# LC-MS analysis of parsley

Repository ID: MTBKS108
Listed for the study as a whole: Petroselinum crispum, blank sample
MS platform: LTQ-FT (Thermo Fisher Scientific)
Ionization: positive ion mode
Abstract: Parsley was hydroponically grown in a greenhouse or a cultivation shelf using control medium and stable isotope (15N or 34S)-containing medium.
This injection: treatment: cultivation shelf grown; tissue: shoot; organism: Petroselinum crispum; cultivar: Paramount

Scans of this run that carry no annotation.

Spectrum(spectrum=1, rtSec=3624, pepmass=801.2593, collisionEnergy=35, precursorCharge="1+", mass_to_charge=np.array([286.2076, 301.1001, 302.0998, 404.2599, 421.4712, 625.5195, 651.5645, 652.4124, 663.2142, 723.0370, 757.3338, 783.3389, 784.3231, 787.6175]), intensity=np.array([14.1, 100.0, 28.2, 7.2, 4.2, 5.4, 4.7, 7.0, 5.0, 4.2, 4.1, 7.7, 16.7, 4.5]))

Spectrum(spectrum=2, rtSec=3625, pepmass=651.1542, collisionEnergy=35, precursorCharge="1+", mass_to_charge=np.array([271.0991, 272.1025, 403.2036, 433.0749, 434.0590, 475.1788, 501.1624, 519.1348, 520.2284, 565.1257, 566.1266, 607.1776, 633.1741]), intensity=np.array([100.0, 12.6, 2.5, 3.9, 1.0, 3.8, 1.5, 59.9, 13.4, 6.7, 1.3, 1.4, 1.7]))

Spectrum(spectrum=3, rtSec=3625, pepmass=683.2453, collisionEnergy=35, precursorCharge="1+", mass_to_charge=np.array([301.1898, 302.2191, 303.2289, 551.2274, 607.3693, 639.3492, 651.2989, 664.6791, 665.5383]), intensity=np.array([2.5, 1.1, 1.8, 1.2, 2.4, 1.8, 100.0, 2.5, 1.0]))

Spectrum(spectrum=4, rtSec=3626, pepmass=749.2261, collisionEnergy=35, mass_to_charge=np.array([271.0965, 313.0366, 433.2465, 475.1874, 483.4204, 501.2044, 519.1537, 663.0903, 705.3704, 730.3065, 731.1483]), intensity=np.array([100.0, 1.1, 4.7, 5.0, 1.9, 6.3, 52.7, 7.1, 2.6, 1.4, 3.8]))

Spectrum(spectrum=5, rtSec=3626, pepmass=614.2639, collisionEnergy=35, mass_to_charge=np.array([448.2004, 449.2711, 450.2335, 460.2996, 461.3535, 476.3851, 477.2312, 478.2563, 490.2946, 491.3291, 569.4440, 570.4536, 595.3234, 596.4148]), intensity=np.array([100.0, 45.2, 19.2, 62.6, 14.1, 32.4, 45.4, 22.8, 27.7, 15.1, 18.4, 17.1, 59.6, 52.1]))

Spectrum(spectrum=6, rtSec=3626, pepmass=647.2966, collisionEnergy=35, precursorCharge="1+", mass_to_charge=np.array([400.1304, 449.2380, 490.2551, 491.3108, 493.2975, 522.2452, 523.2263, 524.3354, 596.2362, 602.4563, 614.2411, 615.2841, 628.3100, 629.3072]), intensity=np.array([1.1, 2.0, 1.6, 3.5, 1.8, 2.0, 6.2, 1.5, 2.9, 1.4, 100.0, 21.8, 2.7, 1.5]))

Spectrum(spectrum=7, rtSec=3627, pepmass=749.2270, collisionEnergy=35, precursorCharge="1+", mass_to_charge=np.array([271.0681, 337.2520, 433.1832, 461.1187, 475.1854, 483.2848, 501.1740, 519.2700, 650.7812, 663.1094, 705.2604, 716.2856, 730.6210, 731.4595]), intensity=np.array([100.0, 1.2, 6.8, 1.3, 2.7, 1.5, 5.6, 50.3, 1.4, 9.1, 3.2, 1.3, 1.8, 3.5]))

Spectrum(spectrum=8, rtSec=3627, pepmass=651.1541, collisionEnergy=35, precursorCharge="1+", mass_to_charge=np.array([271.0958, 272.1845, 313.1695, 403.2828, 433.0260, 475.2640, 519.1324, 520.1990, 565.1335, 566.1998, 607.2195, 633.2232, 634.3240]), intensity=np.array([100.0, 12.6, 1.1, 2.6, 4.2, 3.4, 56.1, 12.3, 5.2, 1.1, 1.3, 2.2, 1.1]))

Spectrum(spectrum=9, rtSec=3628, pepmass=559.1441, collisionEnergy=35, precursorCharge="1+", mass_to_charge=np.array([377.2659, 379.1796, 385.1019, 424.4678, 425.3160, 498.7794, 523.0798, 531.3013, 532.3525, 540.2833, 541.2277, 542.5376, 544.3809, 549.7762]), intensity=np.array([19.9, 24.5, 17.5, 57.9, 31.6, 19.6, 28.7, 17.3, 18.2, 41.9, 100.0, 30.5, 23.8, 40.5]))

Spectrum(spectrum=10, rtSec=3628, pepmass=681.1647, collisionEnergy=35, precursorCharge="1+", mass_to_charge=np.array([257.9797, 286.1209, 301.1015, 343.1163, 433.3289, 463.1266, 505.1254, 531.2417, 549.1442, 595.1330, 637.2961, 648.6780, 662.3834, 663.3048]), intensity=np.array([2.5, 7.9, 100.0, 1.3, 2.3, 4.3, 5.7, 1.1, 49.8, 6.2, 2.1, 2.9, 5.0, 2.9]))

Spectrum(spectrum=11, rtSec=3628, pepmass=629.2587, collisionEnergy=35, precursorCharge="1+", mass_to_charge=np.array([287.1851, 299.2455, 432.1994, 585.2633, 586.3580, 597.3790, 598.1942, 611.3173, 612.2893, 613.4576]), intensity=np.array([2.4, 6.5, 1.5, 100.0, 54.5, 1.2, 1.4, 47.1, 27.9, 2.0]))

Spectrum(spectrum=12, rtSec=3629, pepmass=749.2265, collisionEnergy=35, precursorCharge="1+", mass_to_charge=np.array([271.0559, 313.2670, 433.2177, 461.3551, 475.1823, 483.1682, 501.2361, 519.1733, 663.1094, 713.4931, 730.4556, 731.3129]), intensity=np.array([100.0, 1.4, 4.0, 1.8, 3.4, 1.6, 6.6, 44.3, 7.9, 1.0, 3.1, 1.5]))

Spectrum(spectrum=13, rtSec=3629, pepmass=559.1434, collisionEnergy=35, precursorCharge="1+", mass_to_charge=np.array([379.2788, 395.4625, 397.1588, 445.4478, 477.2283, 493.3215, 499.9149, 515.4913, 523.0627, 527.3054, 528.4808, 529.3297, 540.4449, 541.2540]), intensity=np.array([20.4, 17.7, 16.5, 19.3, 34.1, 15.3, 30.5, 22.7, 30.1, 27.4, 18.7, 36.3, 59.5, 100.0]))

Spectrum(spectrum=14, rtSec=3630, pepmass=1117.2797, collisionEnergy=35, mass_to_charge=np.array([592.1984, 625.8603, 680.9660, 690.9067, 705.1306, 706.1672, 801.4375, 860.0372, 860.7191, 954.8573, 981.2732, 1018.6129, 1056.5649, 1098.7527]), intensity=np.array([14.1, 15.3, 17.5, 11.6, 42.9, 21.2, 13.6, 28.5, 16.3, 17.2, 10.8, 100.0, 25.0, 52.0]))

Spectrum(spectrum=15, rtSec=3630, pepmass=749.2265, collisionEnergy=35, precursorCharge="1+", mass_to_charge=np.array([271.1267, 272.0947, 433.0914, 434.2435, 475.2332, 483.2789, 501.2305, 519.1853, 520.2738, 597.9210, 663.0527, 664.0590, 731.3574, 732.4358]), intensity=np.array([100.0, 41.7, 4.0, 5.2, 5.7, 4.1, 6.5, 50.2, 31.6, 3.0, 10.2, 8.2, 5.5, 4.6]))

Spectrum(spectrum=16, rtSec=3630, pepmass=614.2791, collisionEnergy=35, mass_to_charge=np.array([448.1840, 449.2781, 450.3957, 460.2855, 461.2916, 476.2246, 477.3002, 478.2957, 490.3154, 567.6650, 569.4185, 570.4099, 595.3527, 596.3170]), intensity=np.array([100.0, 52.1, 27.5, 59.2, 16.1, 28.5, 34.2, 20.4, 19.8, 14.5, 81.9, 70.1, 69.2, 83.1]))

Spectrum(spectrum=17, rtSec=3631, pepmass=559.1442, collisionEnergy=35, mass_to_charge=np.array([297.1644, 310.0203, 353.3232, 379.1864, 429.3766, 451.0186, 494.4233, 514.2488, 515.4023, 523.5423, 531.4328, 540.4271, 541.3167, 547.7298]), intensity=np.array([11.7, 16.4, 11.7, 26.5, 12.3, 17.7, 25.8, 25.1, 34.4, 32.0, 15.4, 36.2, 100.0, 11.9]))

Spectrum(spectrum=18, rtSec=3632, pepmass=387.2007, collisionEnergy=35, mass_to_charge=np.array([230.9880, 248.8536, 253.2896, 254.2938, 260.7831, 303.2200, 315.3215, 340.8692, 343.2292, 351.0478, 357.2289, 359.3371, 368.7096, 369.3613]), intensity=np.array([12.1, 22.9, 12.6, 10.8, 9.9, 13.8, 11.0, 27.7, 23.9, 16.0, 29.8, 15.5, 34.8, 100.0]))

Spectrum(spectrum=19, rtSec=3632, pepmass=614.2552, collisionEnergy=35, mass_to_charge=np.array([448.1790, 449.1866, 450.2867, 460.2676, 461.3626, 477.1478, 478.1498, 490.3669, 509.5870, 569.3453, 570.4029, 590.4724, 595.4329, 596.3544]), intensity=np.array([84.9, 31.7, 18.1, 38.5, 23.8, 35.9, 13.5, 25.9, 13.3, 100.0, 48.5, 14.7, 75.4, 78.9]))

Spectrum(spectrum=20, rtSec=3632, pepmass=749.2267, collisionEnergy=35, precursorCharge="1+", mass_to_charge=np.array([271.0690, 272.0594, 433.0845, 434.1149, 475.1913, 501.2281, 502.2058, 519.1421, 520.1641, 663.2823, 664.1118, 705.2978, 731.4415, 732.3209]), intensity=np.array([100.0, 30.0, 3.5, 3.4, 4.2, 9.1, 4.1, 50.9, 24.5, 8.3, 4.6, 1.9, 7.2, 6.1]))

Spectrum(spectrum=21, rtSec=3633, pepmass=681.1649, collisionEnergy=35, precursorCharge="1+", mass_to_charge=np.array([258.0220, 286.2397, 301.1018, 343.2439, 433.2087, 463.2184, 505.2774, 549.1462, 594.6557, 595.3229, 637.0566, 648.7598, 662.4350, 663.3425]), intensity=np.array([2.2, 11.5, 100.0, 1.6, 1.8, 5.8, 3.8, 50.6, 1.6, 7.8, 4.3, 1.6, 4.1, 4.8]))

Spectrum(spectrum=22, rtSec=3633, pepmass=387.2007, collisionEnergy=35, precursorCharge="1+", mass_to_charge=np.array([190.9698, 201.1054, 231.2010, 249.0381, 267.0726, 288.0163, 327.2031, 341.2702, 345.6649, 351.2275, 359.3421, 368.3452, 369.2709, 372.4585]), intensity=np.array([9.5, 5.5, 7.1, 18.6, 5.9, 6.5, 17.8, 9.0, 5.9, 14.8, 8.7, 18.8, 100.0, 9.2]))

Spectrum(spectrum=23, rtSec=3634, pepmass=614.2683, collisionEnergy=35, mass_to_charge=np.array([448.2300, 449.3012, 450.3558, 460.3506, 476.1498, 477.1085, 490.3489, 491.2640, 568.7587, 569.4102, 570.4935, 585.4011, 595.3152, 596.3567]), intensity=np.array([26.7, 29.3, 15.3, 28.4, 18.9, 20.5, 9.0, 20.0, 26.3, 100.0, 55.5, 9.9, 62.8, 39.1]))

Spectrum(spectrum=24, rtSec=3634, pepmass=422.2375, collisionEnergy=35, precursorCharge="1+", mass_to_charge=np.array([126.9792, 212.9366, 231.1608, 248.8981, 266.1432, 386.0356, 386.9910, 404.3313]), intensity=np.array([3.2, 2.1, 13.3, 100.0, 1.4, 3.8, 19.6, 4.3]))

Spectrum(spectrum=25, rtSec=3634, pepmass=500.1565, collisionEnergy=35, mass_to_charge=np.array([250.9515, 314.0987, 336.2328, 342.1384, 399.2713, 413.7911, 438.2037, 439.4268, 454.0379, 459.0403, 464.8606, 468.5387, 481.5330, 482.3730]), intensity=np.array([28.5, 18.2, 36.5, 19.5, 21.3, 19.2, 37.9, 20.8, 69.0, 33.3, 23.3, 48.6, 65.8, 100.0]))

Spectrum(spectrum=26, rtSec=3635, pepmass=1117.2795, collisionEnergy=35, mass_to_charge=np.array([592.0016, 592.6199, 648.8764, 661.8174, 687.4856, 697.9413, 705.2943, 705.9871, 801.6610, 810.4692, 860.1200, 1018.7661, 1019.8645, 1080.9849]), intensity=np.array([26.9, 29.1, 38.3, 15.4, 19.8, 13.5, 71.9, 28.0, 17.8, 27.5, 15.6, 100.0, 23.3, 14.3]))

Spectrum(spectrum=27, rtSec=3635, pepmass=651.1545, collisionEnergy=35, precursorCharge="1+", mass_to_charge=np.array([271.1536, 313.1414, 403.2960, 433.0928, 475.2441, 501.1738, 519.1335, 565.1887, 632.4211, 633.3151]), intensity=np.array([100.0, 1.1, 2.2, 5.1, 3.0, 1.5, 63.9, 5.5, 1.2, 1.6]))

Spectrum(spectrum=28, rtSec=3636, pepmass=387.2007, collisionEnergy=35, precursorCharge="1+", mass_to_charge=np.array([231.1595, 249.1061, 296.9853, 325.2169, 327.0807, 340.6721, 341.3942, 343.2760, 351.2142, 354.1816, 359.1745, 368.3093, 369.2199, 378.2677]), intensity=np.array([8.6, 9.8, 9.8, 10.0, 8.7, 8.9, 9.3, 13.9, 15.4, 11.0, 9.5, 37.1, 100.0, 8.7]))

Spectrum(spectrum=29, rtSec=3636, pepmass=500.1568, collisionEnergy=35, mass_to_charge=np.array([252.2519, 307.2738, 331.0065, 335.2949, 349.0977, 453.3853, 455.7255, 456.3694, 459.2974, 463.4846, 472.7497, 477.6645, 481.3344, 482.3320]), intensity=np.array([14.3, 13.1, 16.4, 29.1, 26.6, 30.3, 17.3, 17.8, 43.6, 18.7, 15.2, 14.2, 56.2, 100.0]))

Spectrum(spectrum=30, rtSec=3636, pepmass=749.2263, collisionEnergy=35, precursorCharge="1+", mass_to_charge=np.array([271.1108, 272.1664, 433.1349, 475.1498, 476.0699, 501.1809, 502.2148, 519.1837, 520.1981, 663.3118, 664.1506, 706.1297, 731.4887, 732.4673]), intensity=np.array([100.0, 33.3, 5.6, 4.5, 3.0, 7.3, 6.3, 49.0, 37.0, 9.5, 7.3, 3.8, 5.3, 7.0]))

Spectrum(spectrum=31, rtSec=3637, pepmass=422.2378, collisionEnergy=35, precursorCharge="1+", mass_to_charge=np.array([126.9561, 213.0006, 230.9925, 248.9113, 265.9668, 368.9629, 376.2981, 377.2752, 385.1538, 386.3076, 386.9623, 391.3255, 404.3869, 407.3577]), intensity=np.array([3.8, 1.9, 17.1, 100.0, 1.9, 2.5, 1.3, 1.4, 1.5, 7.8, 23.2, 1.1, 6.1, 1.1]))

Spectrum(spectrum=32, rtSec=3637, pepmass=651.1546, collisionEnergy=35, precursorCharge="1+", mass_to_charge=np.array([271.0940, 313.1443, 403.2576, 433.2211, 475.2441, 501.2375, 519.1125, 565.1351, 607.3018, 632.2651, 633.3680]), intensity=np.array([100.0, 1.3, 1.7, 5.4, 3.4, 1.7, 65.4, 5.3, 1.3, 1.7, 2.1]))

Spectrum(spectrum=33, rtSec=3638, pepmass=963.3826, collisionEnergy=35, mass_to_charge=np.array([506.1971, 549.3836, 715.2549, 746.4880, 782.3471, 789.7236, 830.6253, 833.5215, 919.7318, 930.2507, 944.4768, 945.5146, 957.7957, 958.4226]), intensity=np.array([29.8, 34.5, 59.1, 31.9, 36.8, 33.4, 36.9, 29.8, 30.4, 32.5, 28.2, 100.0, 51.7, 34.8]))

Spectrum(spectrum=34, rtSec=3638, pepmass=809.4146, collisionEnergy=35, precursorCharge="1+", mass_to_charge=np.array([265.2700, 584.1801, 641.4811, 647.5487, 659.3596, 698.7889, 723.4744, 747.5265, 749.3506, 772.6242, 777.5164, 790.7281, 791.4933, 793.5821]), intensity=np.array([11.8, 11.8, 13.9, 12.7, 12.9, 26.4, 26.1, 18.3, 19.1, 16.4, 10.7, 55.9, 100.0, 14.0]))

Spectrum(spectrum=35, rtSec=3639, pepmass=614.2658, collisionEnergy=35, mass_to_charge=np.array([448.2012, 449.2822, 460.1974, 461.3635, 476.6555, 477.3965, 479.3553, 491.4304, 568.4357, 569.4918, 570.4098, 581.1971, 595.3524, 596.3220]), intensity=np.array([18.2, 14.7, 9.9, 6.9, 11.2, 6.6, 6.7, 8.6, 7.0, 100.0, 69.0, 9.6, 42.1, 44.0]))

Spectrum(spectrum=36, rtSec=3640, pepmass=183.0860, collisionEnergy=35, mass_to_charge=np.array([69.0159, 99.0280, 110.9214, 123.0590, 129.0295, 141.9808, 146.9538, 155.0219, 164.9453]), intensity=np.array([3.8, 2.7, 3.4, 1.5, 12.5, 12.9, 62.3, 1.0, 100.0]))

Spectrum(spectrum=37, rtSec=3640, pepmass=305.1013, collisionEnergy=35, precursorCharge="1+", mass_to_charge=np.array([203.0254, 287.2028]), intensity=np.array([100.0, 1.6]))

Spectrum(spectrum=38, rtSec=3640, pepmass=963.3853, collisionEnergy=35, mass_to_charge=np.array([271.1943, 286.1989, 301.1741, 549.3018, 597.3555, 650.8250, 831.6938, 836.6078, 847.4635, 901.6111, 918.3542, 919.5948, 926.5366, 944.6833]), intensity=np.array([69.3, 46.9, 55.6, 85.3, 45.2, 70.4, 48.8, 47.9, 40.3, 52.8, 93.5, 97.6, 54.9, 100.0]))

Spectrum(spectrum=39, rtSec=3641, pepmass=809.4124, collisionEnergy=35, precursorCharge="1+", mass_to_charge=np.array([458.9042, 487.2968, 580.4302, 606.6616, 609.3336, 639.2955, 683.4500, 748.4112, 755.9172, 759.3250, 772.5426, 773.3682, 777.3865, 791.1651]), intensity=np.array([50.2, 45.8, 64.8, 58.1, 41.0, 39.7, 57.5, 54.6, 37.8, 92.6, 67.2, 47.6, 65.1, 100.0]))

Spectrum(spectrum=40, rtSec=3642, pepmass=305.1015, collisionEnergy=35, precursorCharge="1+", mass_to_charge=np.array([202.9774, 287.2060]), intensity=np.array([100.0, 1.8]))

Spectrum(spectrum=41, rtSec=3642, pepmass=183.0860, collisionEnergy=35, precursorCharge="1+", mass_to_charge=np.array([69.0155, 86.9759, 98.9816, 111.0347, 123.1194, 128.9405, 141.9627, 146.9711, 164.9725]), intensity=np.array([3.9, 1.2, 3.0, 3.4, 1.6, 11.6, 13.4, 64.9, 100.0]))

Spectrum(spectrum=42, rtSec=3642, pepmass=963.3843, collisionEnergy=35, mass_to_charge=np.array([271.1666, 405.1022, 463.4211, 519.1770, 549.4214, 582.9841, 651.4276, 659.5330, 779.6117, 800.5761, 811.7286, 899.3568, 901.6445, 944.8492]), intensity=np.array([75.5, 74.1, 29.1, 37.4, 46.0, 30.4, 43.0, 77.3, 42.9, 66.3, 28.9, 69.7, 45.5, 100.0]))

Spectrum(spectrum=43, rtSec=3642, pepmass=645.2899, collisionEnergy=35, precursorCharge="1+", mass_to_charge=np.array([299.1511, 303.1244, 448.1936, 460.4238, 490.2181, 492.3184, 522.1551, 583.2366, 595.4627, 601.2565, 612.8012, 613.4315, 626.2270, 627.3214]), intensity=np.array([1.8, 1.7, 3.8, 2.0, 5.3, 2.1, 10.1, 1.8, 4.8, 7.8, 18.1, 100.0, 3.4, 9.5]))

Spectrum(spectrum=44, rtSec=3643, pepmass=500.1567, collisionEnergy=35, mass_to_charge=np.array([367.1357, 369.7451, 370.4451, 398.3094, 439.3983, 441.3958, 454.3397, 456.4135, 458.9968, 463.2326, 464.4384, 481.4557, 482.2951, 487.9053]), intensity=np.array([14.1, 16.3, 27.9, 14.1, 17.2, 20.3, 18.3, 15.0, 41.7, 18.8, 30.5, 100.0, 82.1, 18.2]))

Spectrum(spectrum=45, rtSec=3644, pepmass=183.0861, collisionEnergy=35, mass_to_charge=np.array([68.8973, 98.9900, 111.0220, 128.9393, 141.9695, 147.0435, 155.0822, 164.9628]), intensity=np.array([3.5, 3.0, 2.8, 11.3, 14.6, 60.2, 1.3, 100.0]))

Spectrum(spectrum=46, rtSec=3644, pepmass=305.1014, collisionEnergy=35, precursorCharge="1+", mass_to_charge=np.array([203.0083, 287.1820]), intensity=np.array([100.0, 1.6]))

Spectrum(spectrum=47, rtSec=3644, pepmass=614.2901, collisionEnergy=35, mass_to_charge=np.array([431.7263, 448.1858, 449.0920, 450.1468, 460.2433, 476.7463, 479.1671, 533.1372, 548.2170, 569.2747, 570.3712, 578.2397, 595.3555, 596.3336]), intensity=np.array([7.3, 12.6, 10.5, 14.2, 12.0, 9.5, 7.3, 12.1, 10.8, 66.7, 96.6, 10.4, 44.2, 100.0]))

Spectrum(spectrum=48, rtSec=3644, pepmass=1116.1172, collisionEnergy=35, mass_to_charge=np.array([574.3552, 590.5887, 678.5687, 691.0288, 704.8837, 715.3993, 745.0376, 797.3234, 837.5314, 995.1240, 995.7708, 1018.1675, 1055.7654, 1079.3533]), intensity=np.array([23.3, 25.4, 26.8, 25.3, 71.3, 24.1, 41.8, 22.3, 33.0, 22.6, 27.8, 100.0, 40.4, 31.5]))

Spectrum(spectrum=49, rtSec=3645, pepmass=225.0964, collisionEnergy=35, mass_to_charge=np.array([147.1071, 162.8286, 167.0253, 169.0242, 179.0757, 182.9612, 183.9871, 189.0509, 197.1080, 207.0230, 208.1323, 209.0818, 210.0839, 211.1373]), intensity=np.array([5.3, 13.3, 4.3, 4.6, 5.7, 8.1, 24.3, 22.5, 9.8, 100.0, 7.8, 25.1, 4.0, 4.5]))

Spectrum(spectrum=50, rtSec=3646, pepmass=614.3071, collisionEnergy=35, mass_to_charge=np.array([448.3997, 449.3663, 460.4172, 479.2469, 490.4100, 552.8508, 554.6050, 569.4064, 570.4188, 578.0311, 585.2057, 595.4210, 596.3557, 597.3301]), intensity=np.array([6.9, 22.6, 8.4, 7.9, 9.4, 11.5, 14.6, 100.0, 61.2, 11.7, 7.3, 62.0, 81.4, 11.3]))

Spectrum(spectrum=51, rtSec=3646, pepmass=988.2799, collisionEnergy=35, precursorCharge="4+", mass_to_charge=np.array([774.3442, 826.5295, 859.3904, 860.0660, 904.8973, 909.0841, 970.4967, 1067.3771, 1116.8777, 1117.8608, 1173.3927, 1201.9752, 1356.4226, 1357.2401]), intensity=np.array([15.4, 33.4, 22.7, 24.8, 63.8, 24.8, 15.6, 100.0, 66.6, 17.2, 26.4, 80.2, 36.2, 16.4]))

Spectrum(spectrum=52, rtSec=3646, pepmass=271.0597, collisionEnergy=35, mass_to_charge=np.array([119.0719, 144.8701, 152.9932, 197.1567, 203.0729, 211.1056, 214.8224, 225.0312, 229.1782, 235.1452, 238.8158, 243.1231, 253.1026, 254.2509]), intensity=np.array([6.4, 9.2, 64.2, 9.8, 31.2, 14.8, 12.3, 14.6, 36.9, 6.8, 6.2, 17.8, 100.0, 28.5]))

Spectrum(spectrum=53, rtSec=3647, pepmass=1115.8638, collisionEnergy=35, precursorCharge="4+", mass_to_charge=np.array([591.3425, 639.5630, 704.9340, 745.0243, 859.7683, 943.5170, 1018.4498, 1035.6450, 1056.1321, 1295.8549, 1371.8694, 1408.8450, 1477.9795, 1526.6902]), intensity=np.array([5.5, 5.9, 17.1, 8.7, 4.6, 5.0, 12.9, 4.3, 9.2, 5.5, 6.2, 13.0, 5.4, 100.0]))

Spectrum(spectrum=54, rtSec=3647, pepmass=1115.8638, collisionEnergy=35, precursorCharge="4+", mass_to_charge=np.array([648.7103, 705.0226, 725.3931, 771.5367, 950.1604, 954.2109, 997.8447, 1056.0417, 1071.1226, 1072.8357, 1318.3259, 1339.8639, 1421.3383, 1526.3969]), intensity=np.array([9.1, 26.0, 4.7, 7.0, 8.0, 4.8, 4.7, 12.3, 13.2, 8.6, 5.0, 5.8, 8.7, 100.0]))

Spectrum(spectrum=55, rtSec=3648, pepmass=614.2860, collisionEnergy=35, mass_to_charge=np.array([345.7978, 448.1259, 449.0538, 450.1504, 477.9744, 533.2286, 553.5397, 567.4096, 569.3796, 570.3946, 578.1451, 591.2823, 595.2837, 596.3604]), intensity=np.array([20.4, 16.6, 31.4, 30.5, 20.0, 16.0, 13.8, 22.0, 71.0, 84.8, 24.2, 14.7, 83.4, 100.0]))

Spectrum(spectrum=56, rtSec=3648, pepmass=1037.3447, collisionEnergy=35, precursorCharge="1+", mass_to_charge=np.array([313.1709, 433.4014, 519.2353, 579.1025, 627.3110, 633.0592, 795.3138, 845.2083, 863.2352, 864.2858, 881.1915, 899.3047, 1018.4875, 1019.4041]), intensity=np.array([2.5, 3.4, 35.0, 2.4, 2.1, 2.9, 1.9, 7.3, 20.2, 1.9, 100.0, 3.5, 5.7, 4.7]))

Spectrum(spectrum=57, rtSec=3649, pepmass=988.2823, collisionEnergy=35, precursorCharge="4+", mass_to_charge=np.array([826.4807, 859.4205, 904.8477, 909.5505, 970.4890, 1067.3870, 1116.7004, 1117.5952, 1173.4001, 1201.7349, 1202.5013, 1220.4884, 1238.6295, 1356.6355]), intensity=np.array([43.9, 16.8, 54.8, 22.1, 20.5, 100.0, 42.2, 20.6, 27.3, 53.3, 43.4, 17.7, 21.5, 54.8]))

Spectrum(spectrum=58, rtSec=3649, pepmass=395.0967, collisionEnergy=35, mass_to_charge=np.array([118.9938, 127.0507, 147.0191, 165.0678, 213.0648, 231.1576, 273.2382, 291.1407, 309.3161, 331.2819, 335.2741, 349.3159, 376.3497, 377.2409]), intensity=np.array([3.6, 3.5, 100.0, 5.9, 1.6, 4.5, 1.3, 13.2, 1.1, 1.1, 2.5, 2.2, 9.8, 31.0]))

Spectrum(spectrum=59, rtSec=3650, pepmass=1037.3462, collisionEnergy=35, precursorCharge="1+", mass_to_charge=np.array([402.9978, 519.2770, 578.9469, 597.4392, 615.1982, 631.4423, 633.2717, 795.2300, 809.3739, 845.1925, 863.2687, 881.2892, 899.1533, 1019.2120]), intensity=np.array([2.0, 34.2, 4.1, 6.3, 3.8, 1.9, 5.6, 2.0, 2.2, 11.2, 19.5, 100.0, 4.6, 4.8]))

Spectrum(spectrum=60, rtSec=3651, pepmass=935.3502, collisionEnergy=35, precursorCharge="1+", mass_to_charge=np.array([271.0279, 313.2131, 337.0319, 349.1636, 381.1398, 433.2080, 475.1738, 519.2283, 652.3395, 669.1158, 669.7869, 687.3975, 916.5154, 917.4135]), intensity=np.array([46.7, 2.7, 1.4, 1.8, 1.7, 8.6, 4.6, 100.0, 1.4, 4.0, 1.6, 6.5, 6.0, 18.2]))

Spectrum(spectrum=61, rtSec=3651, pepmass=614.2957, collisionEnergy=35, mass_to_charge=np.array([299.1800, 420.9418, 448.4851, 449.7488, 457.4391, 477.1739, 493.8477, 541.2999, 552.8347, 569.2649, 570.3809, 578.4612, 595.4045, 596.3866]), intensity=np.array([11.1, 9.4, 15.7, 19.1, 9.5, 13.5, 10.6, 21.0, 14.7, 43.9, 18.2, 14.0, 76.2, 100.0]))

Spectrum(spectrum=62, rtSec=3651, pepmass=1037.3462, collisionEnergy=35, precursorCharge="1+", mass_to_charge=np.array([433.2173, 519.1405, 520.1277, 561.2760, 597.2150, 615.1898, 633.2787, 845.1858, 846.2250, 863.2128, 864.2461, 881.2214, 882.1841, 899.2710]), intensity=np.array([1.9, 26.8, 2.8, 3.1, 4.1, 3.3, 4.9, 10.8, 1.7, 17.2, 1.9, 100.0, 11.0, 3.7]))

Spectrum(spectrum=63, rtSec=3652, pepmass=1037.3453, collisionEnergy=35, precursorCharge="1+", mass_to_charge=np.array([519.2746, 561.3429, 579.4792, 597.2260, 615.1295, 633.3254, 656.8266, 827.2158, 845.1921, 863.2200, 881.2338, 899.0747, 1018.4276, 1019.4546]), intensity=np.array([39.5, 4.5, 2.1, 9.4, 3.2, 6.6, 2.1, 2.4, 12.8, 20.4, 100.0, 3.2, 2.2, 2.2]))

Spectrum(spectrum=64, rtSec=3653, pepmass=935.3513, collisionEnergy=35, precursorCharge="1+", mass_to_charge=np.array([271.1579, 313.1825, 433.1149, 475.0587, 519.1560, 629.3362, 651.3060, 669.4440, 687.4395, 758.0612, 862.4542, 898.8890, 916.6613, 917.5137]), intensity=np.array([42.5, 3.2, 7.3, 2.5, 100.0, 2.1, 2.0, 7.7, 10.6, 1.1, 1.3, 1.5, 2.2, 18.2]))

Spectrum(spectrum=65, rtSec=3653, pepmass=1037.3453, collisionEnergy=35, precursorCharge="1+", mass_to_charge=np.array([433.0539, 519.2045, 561.1028, 597.2136, 615.1591, 633.3187, 657.1801, 827.3103, 845.3099, 863.2091, 881.1432, 882.2905, 899.0574, 1019.3040]), intensity=np.array([1.7, 33.0, 3.1, 2.9, 5.0, 5.1, 1.8, 1.6, 12.6, 17.2, 100.0, 13.0, 4.5, 2.8]))

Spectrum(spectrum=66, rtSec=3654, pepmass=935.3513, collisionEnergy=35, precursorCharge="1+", mass_to_charge=np.array([271.0710, 272.0976, 433.1312, 475.1943, 501.1719, 519.2030, 520.2385, 561.1653, 651.4120, 669.4449, 670.5630, 687.3798, 917.3346, 918.4468]), intensity=np.array([42.1, 4.6, 5.8, 2.4, 1.3, 100.0, 12.5, 1.5, 1.9, 2.9, 1.7, 6.8, 12.6, 4.1]))

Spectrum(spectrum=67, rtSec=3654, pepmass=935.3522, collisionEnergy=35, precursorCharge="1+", mass_to_charge=np.array([271.0683, 313.1919, 349.2018, 379.2531, 433.1039, 501.1853, 519.1406, 633.4459, 651.3187, 669.2806, 687.4689, 902.6477, 916.7040, 917.3766]), intensity=np.array([46.5, 2.7, 1.3, 1.4, 7.6, 2.0, 100.0, 1.5, 1.8, 8.3, 8.1, 1.8, 5.3, 18.3]))

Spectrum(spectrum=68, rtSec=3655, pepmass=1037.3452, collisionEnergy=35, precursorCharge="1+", mass_to_charge=np.array([519.2023, 520.2471, 561.1713, 579.0310, 597.2234, 615.2797, 633.1958, 827.2042, 845.1421, 863.2026, 864.1989, 881.1910, 882.2406, 899.2655]), intensity=np.array([31.4, 1.6, 2.3, 1.3, 5.7, 4.4, 3.8, 2.1, 8.3, 14.3, 2.6, 100.0, 6.9, 3.2]))

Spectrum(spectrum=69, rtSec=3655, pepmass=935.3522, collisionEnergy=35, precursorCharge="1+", mass_to_charge=np.array([271.0691, 272.0129, 313.0637, 433.1613, 475.1796, 519.1160, 520.2101, 629.3771, 669.3040, 687.3571, 688.3787, 899.2330, 917.2608, 918.2299]), intensity=np.array([45.5, 3.0, 1.9, 7.5, 2.6, 100.0, 7.7, 1.6, 5.8, 6.2, 1.9, 3.3, 19.3, 6.5]))

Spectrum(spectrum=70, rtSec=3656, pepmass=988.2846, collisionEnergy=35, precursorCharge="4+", mass_to_charge=np.array([904.9803, 908.9749, 909.6880, 970.3212, 1067.0565, 1067.6707, 1117.0125, 1117.8141, 1173.1658, 1202.0874, 1203.1898, 1238.7471, 1356.5914, 1357.3990]), intensity=np.array([84.1, 37.7, 15.3, 34.0, 28.8, 61.6, 88.0, 18.4, 17.4, 100.0, 15.8, 21.4, 29.3, 21.5]))

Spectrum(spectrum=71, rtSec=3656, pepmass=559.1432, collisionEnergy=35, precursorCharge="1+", mass_to_charge=np.array([223.1726, 311.2119, 339.0714, 373.8083, 411.3698, 424.6908, 445.3975, 468.4048, 473.1633, 515.3121, 523.3083, 531.4489, 540.3671, 541.3602]), intensity=np.array([19.6, 28.9, 11.4, 13.7, 17.7, 14.2, 20.9, 15.0, 11.5, 17.4, 52.4, 22.8, 58.5, 100.0]))

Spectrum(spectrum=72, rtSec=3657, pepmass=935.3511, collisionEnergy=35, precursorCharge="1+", mass_to_charge=np.array([271.0620, 272.1400, 313.1983, 433.1410, 475.2540, 501.2073, 519.1391, 520.2046, 629.2936, 669.2846, 687.4109, 899.4391, 917.2708, 918.3159]), intensity=np.array([43.0, 3.4, 1.5, 8.5, 2.6, 1.8, 100.0, 10.3, 1.6, 5.7, 6.9, 2.3, 22.2, 3.6]))

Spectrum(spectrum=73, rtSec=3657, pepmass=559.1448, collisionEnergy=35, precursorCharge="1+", mass_to_charge=np.array([366.0351, 377.2350, 379.2222, 406.4055, 477.7744, 487.2859, 495.3391, 503.7061, 505.4634, 515.6091, 523.2348, 535.3651, 540.3182, 541.2519]), intensity=np.array([16.9, 17.8, 17.5, 21.9, 15.4, 15.3, 18.0, 21.1, 16.7, 21.6, 28.4, 26.3, 75.5, 100.0]))

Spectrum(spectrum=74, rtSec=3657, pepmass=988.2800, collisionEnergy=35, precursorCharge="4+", mass_to_charge=np.array([859.5437, 904.9811, 909.1620, 970.2766, 1067.1985, 1067.9309, 1070.2521, 1116.6497, 1117.3503, 1173.3627, 1201.7919, 1238.7515, 1356.2946, 1356.9963]), intensity=np.array([37.1, 64.1, 19.9, 41.1, 100.0, 56.2, 18.7, 59.2, 38.7, 40.2, 73.3, 23.7, 25.2, 37.3]))

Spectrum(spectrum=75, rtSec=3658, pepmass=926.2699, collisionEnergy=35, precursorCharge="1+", mass_to_charge=np.array([271.1346, 313.2216, 349.2708, 389.9902, 433.0109, 519.1622, 541.2899, 543.3456, 638.1938, 660.1324, 677.7594, 678.3694, 907.5151, 908.3843]), intensity=np.array([28.4, 5.6, 9.8, 12.0, 7.1, 100.0, 9.0, 5.8, 5.4, 11.2, 7.7, 38.7, 11.6, 14.9]))

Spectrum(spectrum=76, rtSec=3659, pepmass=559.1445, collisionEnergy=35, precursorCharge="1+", mass_to_charge=np.array([377.8577, 380.2631, 459.1746, 468.0281, 474.0681, 495.0283, 499.4760, 512.3400, 514.9568, 515.8563, 522.7466, 540.2142, 541.3134, 544.1520]), intensity=np.array([16.1, 15.6, 20.0, 31.1, 15.4, 26.1, 15.8, 18.1, 32.1, 24.3, 29.7, 73.7, 100.0, 15.4]))

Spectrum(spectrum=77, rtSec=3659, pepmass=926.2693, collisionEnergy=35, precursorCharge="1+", mass_to_charge=np.array([271.0849, 313.1988, 349.0098, 372.2785, 390.2125, 433.1873, 475.2234, 519.2576, 561.2394, 660.4504, 678.3414, 907.6677, 908.3351, 910.5545]), intensity=np.array([27.3, 8.9, 6.7, 6.8, 11.5, 5.1, 4.8, 100.0, 5.3, 9.5, 31.4, 16.4, 11.8, 6.4]))

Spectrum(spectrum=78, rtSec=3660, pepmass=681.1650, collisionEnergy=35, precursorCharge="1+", mass_to_charge=np.array([257.9149, 286.1708, 301.1606, 433.3459, 463.1133, 505.1333, 549.1937, 595.0929, 618.6407, 637.1703, 648.3768, 662.3994, 663.0269, 668.0443]), intensity=np.array([2.3, 12.8, 100.0, 1.4, 6.2, 3.9, 40.8, 6.3, 1.6, 3.4, 1.8, 4.2, 4.2, 1.1]))

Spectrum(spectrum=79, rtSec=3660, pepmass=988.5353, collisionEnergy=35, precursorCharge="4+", mass_to_charge=np.array([743.1945, 802.7328, 859.5840, 904.8944, 908.8370, 909.5690, 970.3098, 1067.5762, 1116.5737, 1117.2086, 1173.5354, 1201.8925, 1238.4697, 1356.5352]), intensity=np.array([10.9, 13.4, 14.8, 54.1, 21.3, 30.5, 83.1, 98.1, 35.3, 50.0, 41.5, 100.0, 30.2, 24.1]))

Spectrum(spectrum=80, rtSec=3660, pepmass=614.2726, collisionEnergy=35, mass_to_charge=np.array([428.8540, 449.9130, 452.3399, 569.3934, 570.4169, 577.4642, 578.5881, 581.5715, 584.6318, 586.5098, 590.8325, 595.2855, 596.2462, 597.2745]), intensity=np.array([13.3, 15.0, 13.0, 31.4, 21.3, 20.0, 25.0, 28.8, 22.1, 14.0, 12.7, 84.7, 100.0, 28.9]))

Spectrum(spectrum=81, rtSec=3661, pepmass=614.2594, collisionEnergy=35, mass_to_charge=np.array([275.1331, 432.1261, 448.3873, 449.3419, 490.3834, 542.5956, 554.3780, 556.2717, 569.3943, 581.4622, 586.3018, 587.5580, 595.3535, 596.3807]), intensity=np.array([9.4, 15.2, 9.5, 10.7, 11.4, 17.5, 16.7, 13.9, 54.9, 13.1, 12.8, 9.6, 77.1, 100.0]))

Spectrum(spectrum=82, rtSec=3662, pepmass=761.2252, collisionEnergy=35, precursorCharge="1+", mass_to_charge=np.array([271.1405, 433.2869, 475.0727, 501.3090, 513.2299, 519.1786, 555.4700, 585.4895, 675.3621, 693.7516, 717.3690, 729.4527, 742.4302, 743.4034]), intensity=np.array([100.0, 8.3, 6.6, 1.7, 4.2, 63.9, 1.6, 1.7, 6.3, 1.8, 2.4, 3.3, 5.8, 2.4]))

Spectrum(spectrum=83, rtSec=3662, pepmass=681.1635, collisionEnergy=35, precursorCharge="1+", mass_to_charge=np.array([258.0130, 286.1910, 301.1373, 433.3198, 463.1006, 505.1627, 531.2470, 549.1611, 595.1959, 618.5933, 637.4276, 645.5278, 662.4658, 663.3410]), intensity=np.array([2.9, 6.7, 100.0, 2.2, 5.6, 3.4, 2.0, 47.6, 5.2, 1.6, 2.2, 1.3, 3.6, 6.4]))

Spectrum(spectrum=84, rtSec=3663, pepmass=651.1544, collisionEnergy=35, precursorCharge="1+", mass_to_charge=np.array([271.0452, 313.2067, 403.2404, 433.0789, 475.1936, 501.2191, 519.2042, 565.1531, 632.3969, 633.3170]), intensity=np.array([100.0, 1.1, 1.9, 5.7, 3.5, 1.1, 56.7, 4.2, 1.2, 2.6]))

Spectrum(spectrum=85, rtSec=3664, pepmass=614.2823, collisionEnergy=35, mass_to_charge=np.array([432.3073, 448.3604, 460.3409, 539.5099, 552.4090, 556.2726, 567.4512, 569.4795, 570.3018, 577.5514, 578.4197, 595.5459, 596.3668, 597.3255]), intensity=np.array([13.8, 27.0, 13.3, 14.9, 13.2, 77.4, 12.2, 31.1, 18.0, 19.0, 36.2, 100.0, 67.8, 37.0]))

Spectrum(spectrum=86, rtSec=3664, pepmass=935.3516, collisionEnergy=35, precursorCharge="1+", mass_to_charge=np.array([271.0692, 272.1063, 433.0745, 434.1756, 476.1847, 519.2461, 520.2263, 521.2109, 652.4344, 669.7584, 670.5118, 688.3852, 918.3601, 919.3525]), intensity=np.array([49.2, 25.2, 7.2, 8.3, 2.5, 90.0, 100.0, 9.3, 3.1, 4.4, 6.1, 4.3, 30.4, 8.1]))

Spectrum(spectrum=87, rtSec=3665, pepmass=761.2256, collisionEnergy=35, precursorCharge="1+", mass_to_charge=np.array([271.1421, 313.0892, 433.2776, 475.1575, 495.3560, 513.3476, 518.6940, 519.3018, 608.4823, 675.1734, 717.3854, 729.4383, 742.6364, 743.4641]), intensity=np.array([100.0, 2.7, 4.3, 2.4, 3.2, 3.1, 5.5, 53.3, 3.1, 12.1, 3.2, 3.3, 7.6, 3.0]))

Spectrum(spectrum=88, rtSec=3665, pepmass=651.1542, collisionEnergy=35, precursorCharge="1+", mass_to_charge=np.array([271.0552, 403.2285, 433.1865, 475.2167, 501.2438, 519.1409, 565.2163, 632.4135, 633.2462]), intensity=np.array([100.0, 2.2, 5.4, 3.2, 1.6, 62.5, 5.1, 1.5, 3.7]))

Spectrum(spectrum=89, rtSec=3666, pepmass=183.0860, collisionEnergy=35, mass_to_charge=np.array([69.0257, 86.9836, 99.0167, 110.9400, 129.0345, 141.9257, 146.9182, 164.9612]), intensity=np.array([3.0, 1.1, 3.3, 3.2, 11.8, 14.8, 64.3, 100.0]))

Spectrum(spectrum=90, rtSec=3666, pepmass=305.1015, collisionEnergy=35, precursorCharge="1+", mass_to_charge=np.array([203.0033, 287.2758]), intensity=np.array([100.0, 1.4]))

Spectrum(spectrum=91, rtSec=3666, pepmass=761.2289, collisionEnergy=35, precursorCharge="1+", mass_to_charge=np.array([271.1285, 313.1751, 433.1075, 475.2418, 495.4988, 501.1323, 513.1955, 519.1188, 519.7459, 675.1215, 717.3131, 729.3307, 742.4562, 743.3682]), intensity=np.array([100.0, 2.8, 3.0, 2.7, 2.7, 2.8, 3.2, 58.3, 2.4, 5.5, 7.0, 2.7, 2.2, 9.5]))
